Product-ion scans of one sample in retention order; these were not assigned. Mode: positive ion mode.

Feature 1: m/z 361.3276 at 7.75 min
peaks:
  105.0319: 46
  106.0357: 9
  125.1334: 3
  133.0859: 5
  151.0965: 15
  163.0743: 100
  164.0780: 10
  341.2938: 3

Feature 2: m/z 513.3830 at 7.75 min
peaks:
  133.0859: 17
  151.0797: 9
  209.1606: 8
  223.0979: 8
  243.1217: 8
  245.1436: 10
  313.2705: 21
  319.3790: 8
  339.2795: 10
  392.3033: 8
  392.3427: 8
  392.7528: 8
  451.3736: 9
  477.3498: 11
  481.3505: 43
  482.3506: 11
  483.3565: 11
  499.2249: 8
  499.3607: 15
  504.8716: 75
  505.3727: 58
  505.8722: 12
  507.3472: 44
  507.8512: 20
  511.2548: 8
  511.3472: 15
  511.3871: 14
  513.3854: 100

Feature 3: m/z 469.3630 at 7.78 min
peaks:
  95.0869: 12
  133.0817: 12
  137.1329: 16
  145.1008: 12
  169.1898: 10
  175.1473: 11
  177.0927: 9
  179.1786: 9
  191.1810: 10
  210.1133: 17
  221.1348: 11
  311.2941: 11
  340.2092: 20
  349.2219: 9
  351.1990: 20
  351.7036: 10
  391.3339: 13
  409.3440: 23
  451.3593: 16
  452.3298: 17
  460.8482: 84
  461.3474: 41
  462.3423: 13
  463.3242: 51
  463.8228: 30
  467.3275: 12
  467.3708: 14
  469.3629: 100

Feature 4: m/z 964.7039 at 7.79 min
peaks:
  117.0849: 9
  150.1006: 8
  171.0816: 9
  173.1291: 9
  215.1752: 8
  244.1143: 9
  245.1422: 10
  255.1456: 9
  273.1608: 8
  297.1433: 8
  310.1586: 8
  319.2224: 8
  326.1976: 8
  346.0387: 8
  419.1629: 9
  434.3340: 8
  440.3377: 12
  442.3133: 8
  447.3031: 9
  521.3440: 9
  525.2031: 8
  549.3757: 8
  748.3820: 9
  961.4852: 8
  961.5616: 8
  961.6120: 11
  961.6693: 10
  964.7095: 100

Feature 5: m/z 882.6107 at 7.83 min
peaks:
  125.0955: 6
  141.1620: 5
  149.0963: 6
  171.0973: 5
  186.0816: 5
  199.1410: 5
  219.1421: 5
  227.1320: 6
  237.0864: 6
  291.1912: 8
  315.2035: 5
  342.7072: 5
  412.3634: 7
  425.3237: 6
  425.9144: 5
  429.2402: 5
  467.3660: 5
  523.3641: 5
  531.3723: 5
  566.3291: 5
  585.3597: 5
  631.3488: 5
  679.2581: 5
  878.6664: 12
  879.6034: 6
  879.6678: 10
  880.4503: 6
  882.6197: 100

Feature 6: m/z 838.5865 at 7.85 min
peaks:
  133.0660: 2
  141.0251: 3
  141.1172: 3
  207.1355: 2
  227.1967: 2
  232.1955: 2
  278.1883: 3
  301.2150: 3
  319.9334: 3
  337.1057: 3
  379.3307: 3
  429.2156: 2
  509.3788: 4
  523.3594: 14
  524.3600: 5
  525.3780: 3
  545.3543: 3
  745.8933: 2
  818.6078: 4
  834.6452: 15
  834.7296: 3
  835.5741: 4
  835.6425: 9
  836.0285: 3
  836.2495: 3
  836.5398: 3
  836.6470: 3
  838.5956: 100

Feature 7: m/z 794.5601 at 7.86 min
peaks:
  95.0521: 1
  111.0383: 1
  121.1009: 1
  133.0909: 1
  135.0803: 1
  137.0911: 1
  177.0889: 1
  253.1521: 1
  257.1695: 1
  287.1463: 2
  309.2875: 1
  333.2156: 1
  365.1331: 3
  382.2288: 1
  434.3467: 1
  525.3447: 1
  605.4386: 1
  670.3430: 2
  671.3845: 1
  773.5927: 1
  778.0241: 1
  790.5256: 1
  790.6117: 11
  791.5414: 2
  791.6176: 7
  792.5063: 2
  792.6205: 5
  794.5680: 100

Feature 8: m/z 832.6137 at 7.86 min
peaks:
  133.0820: 48
  137.0958: 46
  149.0599: 50
  241.2125: 44
  245.1446: 52
  281.1041: 48
  291.1925: 52
  309.1931: 44
  313.3075: 77
  345.1519: 50
  357.3508: 54
  361.2286: 46
  365.1429: 100
  385.2481: 50
  406.3471: 52
  413.0595: 52
  439.3248: 46
  443.7071: 46
  483.3696: 73
  489.3941: 48
  491.3246: 75
  521.3401: 77
  573.4914: 60
  793.6796: 46
  815.6120: 65
  816.5148: 71
  816.6075: 50
  830.5634: 58

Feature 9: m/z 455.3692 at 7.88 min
peaks:
  105.0703: 7
  112.0861: 3
  121.0993: 7
  125.0952: 6
  133.0912: 5
  140.0704: 3
  141.1147: 4
  143.1032: 3
  151.0966: 4
  161.0969: 4
  165.1656: 4
  191.1905: 3
  195.1085: 4
  195.1419: 4
  199.1311: 6
  201.1306: 4
  231.1968: 3
  239.2344: 6
  240.2284: 4
  243.2361: 3
  313.2741: 9
  314.7025: 4
  321.1400: 3
  361.3290: 19
  393.3552: 4
  411.3519: 4
  414.3857: 5
  455.3707: 100

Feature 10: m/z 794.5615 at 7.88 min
peaks:
  101.0582: 15
  111.0452: 28
  119.0877: 14
  147.1171: 15
  149.1327: 16
  151.0765: 16
  151.1131: 16
  177.0833: 16
  221.1483: 15
  365.1375: 23
  406.0664: 19
  445.2511: 15
  449.3246: 83
  450.3248: 26
  451.3237: 20
  455.2236: 16
  495.2864: 16
  496.3076: 15
  529.4857: 15
  534.3876: 15
  550.2681: 17
  563.3770: 16
  755.4780: 18
  773.6172: 20
  774.5122: 18
  790.5176: 16
  790.6249: 25
  794.5657: 100

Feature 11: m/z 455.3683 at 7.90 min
peaks:
  95.0869: 8
  125.0948: 13
  133.0820: 7
  133.1049: 9
  141.1644: 8
  143.1032: 7
  145.1056: 7
  151.0983: 20
  165.1222: 8
  175.0134: 13
  191.1438: 13
  199.1335: 18
  231.1484: 7
  239.1401: 8
  239.2329: 15
  241.2186: 15
  283.2448: 8
  299.2548: 8
  300.2564: 8
  323.2491: 8
  361.3284: 100
  362.3329: 15
  412.3687: 10
  421.3268: 7
  423.2393: 7
  439.3483: 10
  453.3769: 11
  455.3736: 82

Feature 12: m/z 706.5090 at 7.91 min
peaks:
  133.0867: 2
  136.0920: 1
  145.1001: 2
  221.1452: 1
  243.1185: 2
  361.2628: 2
  365.1337: 17
  366.1393: 5
  585.4442: 2
  685.5321: 2
  686.5447: 3
  702.5621: 5
  703.4708: 2
  703.5661: 9
  704.5648: 2
  706.5145: 100

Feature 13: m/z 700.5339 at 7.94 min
peaks:
  105.0316: 8
  113.0608: 8
  113.1327: 7
  153.1683: 7
  158.0783: 12
  161.1231: 7
  176.0901: 7
  227.1323: 10
  245.1356: 15
  267.1776: 9
  313.2733: 8
  313.3021: 10
  337.1031: 100
  338.1038: 30
  339.2346: 8
  357.3307: 9
  367.2036: 7
  385.2236: 7
  443.2300: 11
  540.4600: 25
  541.4415: 8
  542.4420: 26
  603.4426: 10
  663.4674: 9
  666.4661: 8
  683.5281: 48
  684.5299: 13
  698.5048: 8

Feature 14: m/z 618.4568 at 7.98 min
peaks:
  119.0835: 5
  137.0935: 5
  166.9977: 5
  199.1225: 6
  203.0243: 10
  205.0833: 6
  213.1271: 6
  228.1838: 6
  250.1465: 5
  253.1459: 6
  293.1689: 5
  295.1967: 5
  299.1501: 5
  299.8778: 6
  349.2715: 5
  409.1816: 6
  430.2709: 6
  455.3697: 6
  502.2812: 5
  512.8384: 6
  598.4954: 6
  598.5509: 6
  600.4641: 5
  615.5201: 10
  615.9134: 5
  616.4192: 5
  616.5840: 7
  618.4616: 100

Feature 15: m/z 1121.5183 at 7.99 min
peaks:
  104.1086: 3
  105.0314: 8
  105.0724: 3
  111.0414: 3
  176.1111: 3
  177.0910: 13
  201.1093: 5
  204.1420: 3
  377.1945: 8
  383.3180: 5
  423.9310: 3
  477.2348: 3
  545.2352: 9
  547.2285: 4
  577.3049: 5
  599.2758: 13
  600.2864: 4
  668.4360: 3
  745.3436: 10
  799.3840: 8
  800.3876: 8
  905.4622: 4
  945.4461: 4
  999.4877: 8
  1001.4880: 3
  1117.5754: 7
  1118.6058: 9
  1121.5288: 100

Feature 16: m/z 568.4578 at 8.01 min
peaks:
  95.0521: 7
  105.0316: 7
  117.0893: 6
  127.1139: 7
  133.0868: 10
  137.0260: 6
  141.1137: 12
  159.1105: 6
  179.1264: 7
  221.1341: 7
  227.1308: 8
  280.9475: 7
  283.2594: 8
  311.3161: 6
  313.3061: 15
  327.1966: 25
  327.2472: 6
  328.2097: 7
  380.2723: 7
  405.2899: 6
  502.3615: 8
  538.3847: 7
  539.5109: 7
  550.4197: 6
  551.4538: 100
  552.3598: 7
  552.4542: 30
  553.4555: 15

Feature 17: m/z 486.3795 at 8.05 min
peaks:
  93.0680: 6
  107.0872: 6
  133.0842: 9
  141.1620: 9
  149.0526: 6
  163.0746: 5
  173.1448: 5
  177.1105: 19
  183.0969: 6
  195.1203: 39
  211.2364: 10
  225.0800: 5
  231.1484: 5
  234.1202: 6
  251.1599: 9
  257.0674: 5
  313.2680: 5
  319.2296: 5
  344.3175: 6
  361.3274: 6
  403.6822: 6
  405.3574: 100
  405.4337: 7
  406.3614: 23
  431.3064: 6
  454.3868: 6
  484.3948: 7
  486.3848: 96

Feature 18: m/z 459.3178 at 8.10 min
peaks:
  103.0564: 4
  109.0646: 11
  131.0880: 5
  137.1307: 4
  149.0963: 5
  159.1212: 4
  177.1125: 5
  183.1023: 6
  189.1645: 5
  199.0945: 5
  199.1371: 5
  233.1448: 4
  240.1638: 4
  255.1426: 4
  264.1476: 4
  275.1229: 4
  297.2173: 4
  387.1225: 4
  415.3526: 6
  418.3170: 4
  423.3468: 6
  424.3551: 5
  429.2689: 6
  449.8510: 4
  456.4405: 5
  457.2790: 5
  457.3517: 6
  459.3219: 100

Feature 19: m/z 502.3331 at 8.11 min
peaks:
  121.0812: 7
  123.1133: 7
  131.0886: 7
  139.0769: 12
  167.1037: 12
  191.1057: 19
  193.1199: 11
  195.1238: 15
  209.1178: 25
  211.1406: 7
  227.1256: 20
  239.2290: 7
  259.1437: 7
  299.2893: 7
  403.7023: 7
  405.3541: 100
  406.3600: 35
  407.3597: 7
  422.3830: 17
  459.3197: 46
  460.3253: 29
  465.3548: 49
  466.3520: 9
  467.3515: 14
  483.3667: 35
  484.3712: 15
  499.3704: 15
  500.3836: 16

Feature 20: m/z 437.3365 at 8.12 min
peaks:
  107.0482: 2
  120.0944: 2
  131.0842: 6
  133.1059: 2
  135.1173: 2
  137.0632: 2
  141.1621: 3
  142.0587: 2
  149.0478: 2
  155.0836: 4
  156.0904: 4
  182.1036: 3
  185.1013: 4
  185.1319: 4
  187.1451: 3
  195.1192: 4
  198.1111: 2
  213.0777: 2
  223.1157: 2
  251.1421: 2
  259.2397: 3
  314.7203: 2
  391.3378: 3
  399.2805: 4
  419.3737: 11
  421.3382: 2
  435.3179: 2
  437.3397: 100

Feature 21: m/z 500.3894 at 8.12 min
peaks:
  136.0827: 11
  143.0703: 9
  151.0790: 9
  157.0956: 10
  167.1053: 32
  191.1089: 18
  209.1142: 100
  210.1174: 26
  215.0733: 10
  227.1281: 49
  227.1698: 11
  239.2404: 16
  288.1816: 9
  301.1737: 11
  405.3569: 48
  406.3586: 15
  440.3047: 10
  459.3197: 56
  460.3243: 30
  465.3553: 52
  466.3586: 22
  467.3595: 15
  483.3637: 69
  484.3665: 19
  485.3712: 16
  487.2722: 10
  497.3792: 15
  498.4898: 13

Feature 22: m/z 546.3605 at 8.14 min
peaks:
  128.0706: 4
  128.1561: 5
  133.0747: 5
  177.1098: 4
  211.2417: 5
  225.1128: 5
  239.1510: 9
  309.2745: 6
  343.3227: 7
  359.2137: 5
  407.3333: 5
  409.3303: 4
  429.2733: 5
  445.2495: 4
  449.3815: 100
  450.3850: 31
  451.3943: 5
  454.7473: 4
  466.4054: 40
  467.3457: 5
  467.4073: 17
  468.3481: 6
  471.3613: 5
  491.3665: 5
  511.3896: 5
  543.3681: 6
  544.3917: 5
  544.4257: 5

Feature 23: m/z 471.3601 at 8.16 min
peaks:
  115.0715: 6
  133.0958: 6
  135.1127: 6
  155.0737: 6
  167.0619: 5
  191.1796: 6
  213.1038: 5
  215.1280: 6
  217.2011: 6
  233.1508: 5
  239.2306: 6
  243.1211: 5
  253.2629: 8
  269.2222: 5
  293.1812: 5
  298.2624: 5
  337.1065: 6
  385.2393: 6
  401.2932: 5
  428.3058: 8
  433.3694: 5
  435.3500: 6
  438.3044: 7
  453.3508: 18
  468.3079: 6
  468.3645: 8
  469.3832: 13
  471.3649: 100

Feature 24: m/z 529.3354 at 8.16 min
peaks:
  99.0435: 7
  129.0534: 8
  175.1467: 7
  177.1110: 13
  186.0871: 7
  191.1083: 7
  209.1146: 9
  213.1099: 10
  239.1477: 35
  240.1456: 7
  255.2664: 7
  261.2603: 8
  267.2945: 9
  271.1602: 8
  279.1870: 7
  299.2920: 11
  341.3028: 12
  364.1403: 7
  414.2767: 7
  449.3823: 100
  450.3817: 21
  451.3893: 10
  491.3651: 8
  493.3738: 8
  494.4104: 7
  508.3324: 7
  510.4028: 7
  527.3626: 12

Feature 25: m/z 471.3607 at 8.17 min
peaks:
  99.0435: 10
  105.0336: 7
  113.0607: 10
  114.9543: 6
  147.1137: 7
  151.0741: 6
  159.1180: 6
  188.0995: 7
  211.1323: 15
  212.1299: 6
  215.1724: 6
  233.1478: 6
  239.2312: 9
  241.0829: 6
  261.1864: 6
  313.2844: 7
  314.2795: 6
  319.0735: 7
  341.1486: 6
  389.2142: 6
  411.3329: 7
  413.3950: 6
  421.3315: 7
  424.3486: 6
  451.3392: 12
  454.3636: 6
  454.4251: 6
  471.3634: 100

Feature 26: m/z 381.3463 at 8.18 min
peaks:
  95.0844: 5
  105.0689: 5
  131.0842: 6
  133.0997: 5
  137.1304: 6
  141.1621: 9
  143.0855: 5
  145.0990: 12
  147.1155: 5
  148.1172: 5
  157.0980: 4
  159.1144: 13
  187.1465: 5
  189.1648: 4
  201.1629: 6
  213.1654: 9
  221.2298: 5
  233.2277: 8
  241.1911: 8
  242.1964: 6
  255.2081: 7
  261.2497: 6
  269.2190: 4
  275.2715: 5
  287.2643: 5
  297.2497: 5
  363.3053: 6
  381.3496: 100

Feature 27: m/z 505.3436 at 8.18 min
peaks:
  109.0632: 4
  112.0840: 5
  119.0878: 5
  163.0746: 5
  184.1261: 4
  190.9955: 5
  191.1082: 5
  193.1143: 6
  199.1273: 9
  201.1053: 5
  211.0280: 6
  215.1695: 5
  224.8802: 5
  267.2653: 8
  275.1229: 6
  287.1396: 5
  309.2792: 8
  327.2507: 5
  369.2228: 6
  371.2848: 5
  436.3711: 5
  455.3707: 5
  467.3626: 7
  468.3658: 5
  487.3643: 5
  488.4006: 5
  503.3459: 9
  505.3487: 100

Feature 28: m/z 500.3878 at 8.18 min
peaks:
  105.0703: 6
  106.0856: 7
  107.0461: 7
  111.0775: 11
  123.0802: 6
  129.9630: 6
  137.0967: 6
  153.1338: 7
  163.1076: 8
  180.1123: 7
  181.1196: 7
  209.0801: 6
  209.1146: 9
  210.1451: 7
  227.1268: 8
  229.1467: 7
  313.2760: 10
  355.2418: 6
  399.3559: 6
  426.3906: 6
  457.2946: 11
  465.3555: 100
  466.2966: 6
  466.3550: 25
  467.3634: 15
  478.2603: 6
  497.3827: 9
  497.8663: 7

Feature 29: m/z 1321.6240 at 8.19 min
peaks:
  104.0619: 2
  106.0344: 1
  177.0903: 11
  178.0927: 2
  183.0988: 2
  201.1093: 3
  253.1774: 1
  255.1565: 3
  365.2224: 1
  377.1943: 7
  378.1976: 5
  383.2076: 2
  401.2141: 1
  545.2324: 2
  599.2770: 2
  745.3438: 3
  799.3881: 6
  945.4457: 3
  999.4990: 3
  1000.5168: 1
  1036.6438: 1
  1199.5835: 2
  1200.5933: 2
  1316.6935: 3
  1317.6738: 6
  1318.6796: 8
  1319.8693: 1
  1321.6326: 100

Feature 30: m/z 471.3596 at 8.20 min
peaks:
  109.1026: 8
  114.0628: 9
  119.0812: 8
  120.0944: 9
  133.0958: 8
  142.0753: 8
  148.0543: 9
  153.0941: 8
  156.1451: 7
  165.0533: 8
  173.1266: 8
  203.1857: 10
  217.1454: 10
  253.1300: 8
  255.1807: 10
  289.0969: 8
  303.2301: 10
  313.2406: 8
  366.2946: 8
  385.1300: 8
  425.3321: 8
  439.3789: 8
  450.2643: 8
  450.3950: 7
  453.4169: 8
  468.3747: 13
  468.4731: 7
  471.3629: 100

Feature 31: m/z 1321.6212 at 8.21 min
peaks:
  105.0299: 4
  177.0890: 6
  178.0941: 4
  188.0914: 3
  259.0733: 4
  311.1505: 3
  315.2283: 4
  377.1896: 5
  378.1947: 4
  453.3662: 3
  555.2746: 5
  573.9581: 3
  577.2748: 3
  590.2960: 3
  635.9182: 3
  655.3672: 5
  691.4689: 3
  729.1666: 3
  745.3366: 5
  905.5757: 4
  945.4247: 4
  946.4393: 5
  1000.4709: 4
  1314.0137: 3
  1316.6672: 8
  1317.6865: 6
  1318.6838: 10
  1321.6340: 100

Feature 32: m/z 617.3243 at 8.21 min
peaks:
  142.9363: 5
  149.0939: 2
  151.0340: 1
  195.0574: 3
  237.0666: 2
  239.0874: 3
  265.1010: 3
  283.1082: 2
  287.1428: 1
  343.1823: 1
  361.2662: 2
  405.2908: 2
  425.3469: 1
  449.3197: 1
  450.3202: 2
  453.3541: 1
  481.3043: 1
  494.3570: 1
  497.3793: 11
  498.3796: 2
  499.3854: 3
  513.3744: 2
  537.3725: 4
  564.4053: 1
  581.4443: 1
  615.4465: 5
  615.5859: 1
  617.3295: 100

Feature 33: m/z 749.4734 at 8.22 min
peaks:
  141.1644: 8
  159.1330: 15
  173.1530: 13
  195.0992: 8
  201.0912: 8
  203.1631: 7
  214.1584: 8
  243.1737: 8
  267.1168: 10
  269.7149: 19
  298.7466: 8
  310.2673: 11
  347.2753: 11
  385.2871: 12
  386.3121: 9
  447.1899: 8
  456.2451: 9
  463.3647: 9
  474.2728: 8
  521.3922: 8
  531.3566: 10
  629.4491: 8
  746.4814: 9
  746.5247: 10
  746.6618: 12
  747.4971: 11
  747.6602: 9
  749.4780: 100

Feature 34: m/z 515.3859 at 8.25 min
peaks:
  115.1121: 4
  129.0851: 4
  133.1027: 4
  137.0935: 4
  151.1181: 5
  155.0687: 5
  155.1108: 4
  163.1102: 4
  177.0882: 13
  191.1824: 5
  194.1185: 6
  229.1368: 6
  231.1395: 4
  233.1812: 4
  251.2357: 4
  266.9988: 4
  278.2448: 5
  313.2583: 4
  328.2766: 4
  337.1906: 6
  406.2390: 4
  419.3546: 4
  476.3758: 6
  479.3681: 9
  493.8421: 5
  496.4371: 5
  513.3203: 4
  515.3903: 100

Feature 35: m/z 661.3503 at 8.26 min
peaks:
  116.0783: 1
  142.9385: 1
  151.0327: 2
  195.0587: 2
  221.0771: 2
  227.1968: 1
  233.1721: 1
  239.0882: 5
  240.0930: 2
  249.2323: 2
  265.1024: 2
  283.1150: 4
  309.2719: 1
  331.1700: 2
  361.2641: 2
  497.3736: 3
  537.3724: 1
  541.4072: 19
  542.4094: 5
  543.4050: 3
  557.4056: 1
  581.3961: 4
  582.4775: 2
  625.4607: 2
  658.4410: 1
  658.4972: 3
  659.4793: 2
  661.3550: 100

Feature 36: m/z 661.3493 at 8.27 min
peaks:
  133.1027: 1
  142.9397: 3
  185.1310: 1
  195.0580: 3
  221.0755: 3
  227.2021: 1
  237.0642: 2
  239.0838: 4
  240.0853: 2
  243.1171: 2
  244.1229: 2
  265.1033: 3
  287.1501: 1
  309.2748: 2
  405.2988: 2
  469.3455: 1
  497.3786: 2
  511.3807: 1
  537.3752: 1
  541.4045: 15
  542.4101: 4
  543.4218: 3
  557.4030: 1
  558.0140: 1
  581.4007: 2
  582.4777: 1
  659.4333: 1
  661.3554: 100

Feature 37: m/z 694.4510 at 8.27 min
peaks:
  111.0802: 18
  117.0700: 9
  135.1150: 9
  140.1152: 8
  175.1310: 11
  203.0243: 9
  227.1273: 15
  227.2009: 13
  238.1438: 9
  239.1851: 9
  271.2126: 9
  286.3047: 9
  317.2153: 9
  337.0989: 14
  361.2378: 11
  365.2794: 9
  379.2477: 11
  397.2191: 13
  434.3343: 9
  485.3669: 11
  509.3796: 28
  661.4557: 17
  672.0544: 9
  677.4583: 11
  679.4738: 10
  691.4263: 13
  691.4893: 24
  694.4557: 100

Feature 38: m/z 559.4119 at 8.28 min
peaks:
  91.0517: 10
  111.0844: 7
  131.0873: 8
  131.9857: 8
  147.1172: 9
  169.1215: 8
  189.1207: 8
  197.1243: 9
  200.1310: 7
  207.1155: 7
  217.0781: 9
  219.1393: 7
  223.1008: 7
  237.1477: 9
  270.2247: 9
  285.1662: 9
  287.1463: 9
  293.2153: 7
  297.1743: 11
  355.2831: 10
  483.3689: 20
  500.3493: 8
  511.3402: 8
  512.3523: 12
  516.2524: 10
  523.4009: 10
  524.3928: 10
  559.4165: 100

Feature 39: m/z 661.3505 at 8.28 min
peaks:
  131.0048: 1
  142.9368: 4
  151.0282: 1
  193.0430: 1
  195.0583: 2
  199.0938: 1
  221.1315: 1
  239.0842: 3
  243.1157: 1
  265.0988: 2
  283.1115: 2
  287.1461: 1
  309.1300: 1
  313.2706: 1
  361.2650: 1
  367.2399: 1
  371.2365: 1
  455.3690: 1
  482.3586: 1
  497.3787: 1
  500.3715: 1
  537.3812: 1
  541.4059: 13
  542.4088: 7
  557.4009: 1
  581.3987: 2
  605.4827: 1
  661.3557: 100

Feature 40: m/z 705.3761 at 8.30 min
peaks:
  142.9355: 2
  193.0440: 1
  195.0606: 1
  221.0690: 1
  239.0881: 1
  243.1167: 1
  265.1011: 1
  283.1088: 1
  309.1288: 2
  309.2757: 1
  343.1555: 1
  365.1348: 8
  406.2990: 1
  409.3241: 1
  411.2340: 1
  447.2612: 1
  541.4022: 1
  542.4037: 1
  585.4305: 19
  586.4341: 9
  587.4369: 2
  601.4353: 2
  603.4453: 2
  604.4434: 2
  605.4499: 2
  625.4219: 1
  703.6339: 1
  705.3804: 100

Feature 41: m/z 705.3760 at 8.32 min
peaks:
  133.0981: 1
  142.9381: 1
  195.0578: 2
  239.0864: 4
  243.1203: 1
  283.1126: 2
  309.1250: 3
  327.1420: 1
  353.1501: 1
  361.2614: 1
  365.1352: 9
  366.1362: 2
  377.3209: 1
  405.2904: 2
  541.4022: 1
  585.4323: 31
  586.4381: 10
  587.1789: 1
  587.4437: 2
  601.4206: 1
  603.4399: 2
  604.4446: 4
  605.4489: 3
  606.4495: 1
  625.4211: 1
  625.4904: 1
  703.6458: 1
  705.3828: 100

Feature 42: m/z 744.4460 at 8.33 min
peaks:
  309.2781: 6
  629.4589: 9
  647.4692: 100
  648.4705: 36
  649.4755: 6
  664.4379: 3

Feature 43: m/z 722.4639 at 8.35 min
peaks:
  117.0903: 4
  133.0867: 4
  147.1341: 4
  179.0652: 3
  181.0019: 4
  186.1197: 3
  199.1338: 4
  231.1939: 4
  283.2617: 14
  284.2670: 6
  309.2002: 4
  375.2335: 4
  376.2278: 4
  415.2445: 4
  477.3477: 4
  541.0636: 5
  581.9306: 4
  625.4863: 18
  642.5136: 100
  643.5140: 47
  644.5222: 13
  647.4737: 19
  689.5491: 4
  719.4759: 12
  720.4603: 5
  720.5003: 4
  720.6340: 5
  722.4713: 4

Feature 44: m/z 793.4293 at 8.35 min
peaks:
  121.0988: 2
  166.0920: 2
  207.1126: 2
  213.1271: 4
  309.2771: 3
  365.1394: 5
  366.2976: 2
  423.3622: 2
  431.3066: 2
  449.3193: 3
  504.3241: 3
  629.4529: 4
  673.4808: 40
  674.4865: 14
  675.4947: 4
  676.4891: 2
  691.4932: 9
  692.4989: 17
  693.5034: 16
  694.5185: 6
  727.5677: 2
  774.6008: 2
  790.5494: 2
  790.6785: 4
  791.5219: 3
  791.5712: 3
  791.6761: 3
  793.4350: 100

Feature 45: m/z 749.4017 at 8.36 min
peaks:
  141.1133: 2
  239.0869: 4
  265.1568: 2
  289.2282: 2
  298.7383: 2
  309.1287: 1
  309.2773: 1
  388.2774: 2
  405.2943: 2
  427.3436: 2
  453.3633: 2
  541.3983: 2
  585.4346: 2
  599.4510: 2
  629.4586: 24
  630.4610: 6
  631.4626: 2
  647.4631: 3
  648.4721: 8
  649.4780: 9
  650.4774: 3
  669.5029: 2
  670.5164: 2
  732.5349: 2
  746.6436: 2
  747.5590: 2
  747.6398: 2
  749.4073: 100

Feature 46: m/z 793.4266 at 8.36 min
peaks:
  142.9387: 4
  193.1281: 2
  239.0801: 3
  243.1233: 3
  248.9875: 2
  283.1154: 2
  288.1478: 3
  309.2850: 3
  325.1322: 2
  365.1325: 3
  367.2047: 3
  381.2965: 2
  470.3539: 2
  629.4489: 3
  630.4578: 2
  673.4862: 28
  674.4903: 9
  689.4824: 3
  690.4551: 2
  691.4933: 5
  692.4976: 20
  693.5034: 13
  694.4978: 4
  714.5443: 2
  790.6760: 4
  791.5786: 2
  791.6782: 3
  793.4344: 100

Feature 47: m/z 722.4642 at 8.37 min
peaks:
  103.0746: 5
  135.1173: 4
  215.1607: 4
  227.1278: 4
  234.1263: 4
  239.1604: 4
  277.1415: 4
  279.0811: 4
  283.2598: 13
  284.2671: 9
  341.2111: 5
  361.2362: 4
  365.1254: 5
  377.9728: 4
  380.2374: 4
  599.4316: 4
  625.4836: 15
  626.4826: 8
  642.5121: 100
  642.9606: 4
  643.5179: 31
  644.5236: 10
  647.4634: 29
  703.5140: 5
  719.4449: 5
  719.4899: 8
  720.5135: 5
  720.6384: 12

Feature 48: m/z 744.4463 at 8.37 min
peaks:
  309.2749: 4
  629.4608: 8
  647.4694: 100
  648.4727: 38
  649.4716: 10

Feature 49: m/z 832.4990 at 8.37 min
peaks:
  717.5140: 5
  731.5786: 4
  732.5811: 3
  735.5231: 100
  736.5250: 36
  737.5306: 8

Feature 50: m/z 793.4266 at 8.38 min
peaks:
  239.0836: 5
  243.1172: 2
  287.1470: 2
  309.2764: 2
  319.0345: 2
  327.1380: 3
  353.1493: 2
  365.1367: 3
  449.3171: 3
  455.3114: 2
  470.3798: 2
  574.9160: 2
  585.4440: 2
  629.4650: 2
  673.4837: 25
  674.4889: 16
  675.4983: 5
  691.4985: 5
  692.5004: 19
  693.5078: 12
  694.5063: 4
  695.5078: 2
  713.5466: 3
  714.5380: 3
  790.6808: 3
  791.5293: 2
  791.6759: 3
  793.4352: 100

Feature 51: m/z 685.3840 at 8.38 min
peaks:
  99.0417: 4
  121.1009: 6
  126.1027: 4
  137.0958: 5
  177.0917: 19
  189.0715: 5
  227.1226: 12
  279.1542: 5
  298.1725: 5
  325.2828: 4
  342.2754: 7
  369.2381: 4
  387.2360: 12
  483.3625: 5
  485.3693: 4
  508.3863: 4
  509.3961: 8
  533.3761: 5
  563.3701: 5
  603.4431: 28
  604.4435: 17
  651.4822: 6
  652.4886: 6
  653.4884: 5
  665.4118: 5
  667.4789: 6
  682.4818: 5
  685.3900: 100

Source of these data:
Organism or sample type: Homo sapiens
Instrument: maXis
Sample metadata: material: skin swab
Project: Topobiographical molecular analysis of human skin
